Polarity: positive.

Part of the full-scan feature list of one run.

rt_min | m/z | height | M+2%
8.52 | 236.948 | 6.1e0 | -
8.52 | 260.894 | 5.1e0 | -
8.53 | 370.835 | 6.1e0 | -
8.53 | 147.936 | 3.0e0 | -
8.56 | 115.966 | 1.8e1 | -
8.56 | 111.522 | 1.5e1 | -
8.56 | 275.898 | 7.1e0 | -
8.56 | 600.340 | 3.0e0 | -
8.57 | 265.105 | 6.1e0 | -
8.58 | 169.978 | 2.0e1 | -
8.59 | 158.004 | 2.2e1 | -
8.59 | 147.965 | 9.1e0 | -
8.60 | 110.016 | 2.9e1 | -
8.60 | 159.964 | 1.7e1 | -
8.61 | 100.507 | 2.1e1 | -
8.61 | 171.994 | 1.6e1 | -
8.61 | 113.064 | 6.1e0 | -
8.63 | 154.993 | 2.1e1 | -
8.63 | 153.986 | 7.9e0 | -
8.63 | 303.892 | 1.1e1 | -
8.64 | 241.889 | 2.0e1 | -
8.64 | 101.507 | 7.1e0 | -
8.64 | 260.891 | 4.1e0 | -
8.65 | 112.517 | 8.1e0 | -
8.66 | 102.511 | 5.1e0 | -
8.67 | 142.990 | 3.9e0 | -
8.68 | 112.957 | 1.5e1 | -
8.69 | 143.960 | 1.1e1 | -
8.69 | 102.031 | 5.1e0 | -
8.70 | 115.964 | 1.3e1 | -
8.70 | 100.007 | 8.3e0 | -
8.71 | 113.015 | 9.1e0 | -
8.72 | 156.965 | 1.1e1 | -
8.72 | 110.529 | 4.1e0 | -
8.73 | 110.520 | 5.1e0 | -
8.74 | 158.004 | 2.1e1 | -
8.74 | 111.518 | 1.9e1 | -
8.74 | 114.074 | 5.1e0 | -
8.75 | 100.510 | 2.3e1 | -
8.75 | 114.977 | 1.4e1 | -
8.77 | 110.018 | 3.0e1 | -
8.77 | 154.982 | 1.8e1 | -
8.78 | 139.988 | 1.7e1 | -
8.78 | 129.956 | 3.0e0 | -
8.79 | 115.966 | 2.0e1 | -
8.79 | 102.036 | 4.6e0 | -
8.80 | 111.984 | 2.5e1 | -
8.80 | 142.957 | 5.1e0 | -
8.81 | 167.981 | 3.0e0 | -
8.82 | 112.517 | 1.1e1 | -
8.82 | 138.996 | 4.6e0 | -
8.83 | 171.995 | 1.4e1 | -
8.83 | 140.998 | 1.0e1 | -
8.83 | 116.974 | 4.1e0 | -
8.84 | 117.959 | 9.1e0 | -
8.84 | 100.015 | 8.1e0 | -
8.84 | 109.515 | 3.0e0 | -
8.85 | 125.966 | 4.1e0 | -
8.85 | 101.510 | 5.1e0 | -
8.88 | 100.012 | 6.1e0 | -
8.89 | 141.000 | 7.0e0 | -
8.89 | 187.982 | 5.1e0 | -
8.90 | 131.975 | 5.1e0 | -
8.91 | 149.953 | 9.1e0 | -
8.92 | 101.010 | 8.1e0 | -
8.95 | 153.990 | 8.1e0 | -
8.96 | 139.989 | 2.8e1 | -
8.96 | 154.984 | 1.4e1 | -
8.96 | 114.074 | 5.1e0 | -
8.96 | 142.981 | 5.0e0 | -
8.96 | 130.010 | 1.1e1 | -
8.96 | 101.512 | 7.1e0 | -
8.96 | 265.877 | 3.0e0 | -
8.98 | 171.991 | 1.4e1 | -
9.01 | 112.961 | 1.3e1 | -
9.01 | 486.090 | 2.5e1 | -
9.01 | 323.046 | 6.1e0 | -
9.02 | 267.121 | 2.6e1 | -
9.02 | 466.228 | 2.6e1 | -
9.02 | 100.509 | 2.2e1 | -
9.02 | 488.257 | 1.7e1 | -
9.02 | 114.974 | 1.1e1 | -
9.02 | 100.011 | 7.1e0 | -
9.03 | 105.070 | 4.1e1 | -
9.03 | 121.067 | 3.9e1 | -
9.03 | 156.970 | 1.5e1 | -
9.03 | 159.965 | 1.1e1 | -
9.03 | 259.901 | 6.1e0 | -
9.04 | 111.521 | 1.7e1 | -
9.04 | 158.000 | 1.7e1 | -
9.05 | 267.128 | 2.4e1 | -
9.05 | 467.233 | 1.0e1 | -
9.05 | 489.104 | 9.1e0 | -
9.05 | 476.246 | 5.1e0 | -
9.05 | 177.046 | 5.1e0 | -
9.05 | 142.991 | 4.1e0 | -
9.05 | 127.963 | 3.0e0 | -
9.06 | 110.021 | 3.1e1 | -
9.06 | 366.047 | 6.5e0 | -
9.06 | 106.072 | 5.6e0 | -
9.07 | 149.027 | 7.1e0 | -
9.07 | 102.010 | 4.1e0 | -
9.07 | 159.971 | 2.0e1 | -
9.07 | 147.970 | 4.1e0 | -
9.07 | 128.032 | 3.0e0 | -
9.08 | 419.227 | 3.0e1 | -
9.08 | 115.963 | 1.7e1 | -
9.08 | 260.026 | 4.1e0 | -
9.08 | 325.036 | 3.0e0 | -
9.09 | 130.009 | 1.3e1 | -
9.09 | 370.177 | 3.0e0 | -
9.10 | 139.988 | 1.7e1 | -
9.10 | 100.016 | 7.1e0 | -
9.12 | 143.958 | 1.6e1 | -
9.12 | 113.014 | 9.1e0 | -
9.12 | 147.949 | 3.0e0 | -
9.13 | 137.960 | 4.1e0 | -
9.14 | 147.949 | 3.0e0 | -
9.14 | 113.513 | 3.0e0 | -
9.15 | 236.933 | 9.0e0 | -
9.16 | 169.979 | 1.9e1 | -
9.16 | 117.934 | 6.1e0 | -
9.17 | 112.959 | 1.4e1 | -
9.18 | 262.861 | 3.0e0 | -
9.19 | 111.984 | 2.6e1 | -
9.19 | 102.011 | 9.1e0 | -
9.19 | 100.013 | 8.1e0 | -
9.20 | 145.935 | 1.5e1 | -
9.20 | 488.270 | 8.1e0 | -
9.20 | 109.516 | 3.0e0 | -
9.21 | 409.168 | 3.3e1 | -
9.21 | 121.065 | 1.6e1 | -
9.21 | 114.967 | 8.1e0 | -
9.21 | 213.898 | 3.0e0 | -
9.22 | 158.002 | 1.9e1 | -
9.22 | 113.014 | 1.1e1 | -
9.22 | 149.957 | 6.1e0 | -
9.23 | 157.999 | 1.7e1 | -
9.23 | 101.071 | 7.9e0 | -
9.23 | 177.055 | 5.1e0 | -
9.23 | 143.958 | 1.8e1 | -
9.24 | 112.018 | 4.3e1 | -
9.24 | 100.007 | 5.1e0 | -
9.25 | 140.997 | 9.1e0 | -
9.25 | 263.091 | 3.0e0 | -
9.26 | 111.517 | 1.2e1 | -
9.26 | 111.775 | 3.0e0 | -
9.28 | 171.988 | 1.0e1 | -
9.28 | 110.519 | 7.1e0 | -
9.29 | 267.129 | 1.6e1 | -
9.29 | 109.020 | 6.1e0 | -
9.29 | 159.965 | 1.9e1 | -
9.30 | 144.983 | 6.1e0 | -
9.30 | 114.016 | 4.8e0 | -
9.32 | 143.962 | 2.2e1 | -
9.33 | 112.969 | 1.0e1 | -
9.34 | 145.930 | 1.9e1 | -
9.34 | 102.031 | 1.2e1 | -
9.34 | 101.009 | 4.1e0 | -
9.34 | 137.986 | 5.1e0 | -
9.34 | 239.893 | 5.1e0 | -
9.34 | 112.099 | 3.0e0 | -
9.35 | 156.971 | 1.3e1 | -
9.35 | 165.991 | 9.1e0 | -
9.37 | 139.994 | 2.3e1 | -
9.38 | 147.964 | 6.1e0 | -
9.38 | 125.955 | 4.1e0 | -
9.39 | 102.091 | 4.1e0 | -
9.40 | 101.004 | 4.1e0 | -
9.42 | 243.882 | 7.1e0 | -
9.44 | 113.015 | 9.1e0 | -
9.44 | 165.989 | 6.7e0 | -
9.45 | 156.988 | 1.0e1 | -
9.46 | 100.509 | 3.0e1 | -
9.46 | 143.051 | 3.0e0 | -
9.47 | 171.996 | 1.3e1 | -
9.48 | 114.077 | 6.1e0 | -
9.50 | 110.516 | 8.0e0 | -
9.51 | 112.520 | 1.0e1 | -
9.51 | 156.975 | 1.3e1 | -
9.51 | 159.960 | 1.1e1 | -
9.51 | 117.937 | 6.0e0 | -
9.52 | 139.990 | 2.7e1 | -
9.52 | 117.963 | 9.2e0 | -
9.52 | 167.979 | 4.6e0 | -
9.53 | 114.969 | 8.1e0 | -
9.54 | 101.007 | 6.1e0 | -
9.56 | 117.959 | 1.0e1 | -
9.56 | 293.209 | 5.1e0 | -
9.56 | 391.280 | 4.1e0 | -
9.56 | 199.993 | 1.2e1 | -
9.56 | 127.962 | 4.2e0 | -
9.57 | 141.961 | 4.1e1 | -
9.57 | 102.090 | 5.1e0 | -
9.58 | 113.017 | 1.1e1 | -
9.58 | 153.984 | 8.1e0 | -
9.58 | 129.962 | 5.1e0 | -
9.58 | 114.011 | 4.1e0 | -
9.58 | 160.957 | 3.0e0 | -
9.59 | 114.976 | 1.1e1 | -
